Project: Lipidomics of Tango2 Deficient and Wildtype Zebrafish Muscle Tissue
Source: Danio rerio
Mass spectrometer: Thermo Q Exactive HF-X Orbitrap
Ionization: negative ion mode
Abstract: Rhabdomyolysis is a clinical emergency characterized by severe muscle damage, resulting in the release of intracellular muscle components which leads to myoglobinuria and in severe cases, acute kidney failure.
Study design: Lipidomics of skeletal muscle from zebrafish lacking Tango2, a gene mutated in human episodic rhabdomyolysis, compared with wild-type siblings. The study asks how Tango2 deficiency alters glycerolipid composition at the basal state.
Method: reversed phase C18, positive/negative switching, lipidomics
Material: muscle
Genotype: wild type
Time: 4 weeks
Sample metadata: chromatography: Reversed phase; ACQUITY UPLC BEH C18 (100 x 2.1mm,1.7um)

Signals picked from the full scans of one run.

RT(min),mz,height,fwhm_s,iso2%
1.24,707.388,7.1e5,16,-
1.24,708.355,7.0e5,8,-
1.24,449.204,6.9e5,12,-
1.24,573.292,6.8e5,14,-
1.24,529.265,6.8e5,12,-
1.24,619.260,6.8e5,8,-
1.24,609.277,6.7e5,9,-
1.24,641.341,6.4e5,13,-
1.24,667.356,6.1e5,9,-
1.24,441.214,6.0e5,12,-
1.24,751.377,5.5e5,5,-
1.24,517.229,5.5e5,14,-
1.24,373.151,5.5e5,15,-
1.24,677.342,5.4e5,8,-
1.24,655.356,5.4e5,5,-
1.24,557.298,5.2e5,11,-
1.24,369.156,5.2e5,17,-
1.26,356.155,2.5e6,5,-
1.26,373.188,2.2e6,16,-
1.26,545.261,2.2e6,8,-
1.26,649.128,2.1e6,5,-
1.26,403.198,2.0e6,15,-
1.26,447.136,1.9e6,8,-
1.26,273.135,1.7e6,15,-
1.26,429.214,1.4e6,17,-
1.26,433.245,1.3e6,12,-
1.26,473.277,1.3e6,15,-
1.26,341.198,1.3e6,15,-
1.26,445.209,1.2e6,13,-
1.26,241.108,1.2e6,15,-
1.26,589.325,1.2e6,5,-
1.26,547.315,1.1e6,13,-
1.26,521.298,1.1e6,11,-
1.26,605.356,1.1e6,12,-
1.26,665.377,1.0e6,12,-
1.26,603.341,1.0e6,11,-
1.26,357.157,1.0e6,13,-
1.26,543.225,1.0e6,12,-
1.26,549.293,1.0e6,15,-
1.26,491.287,1.0e6,13,-
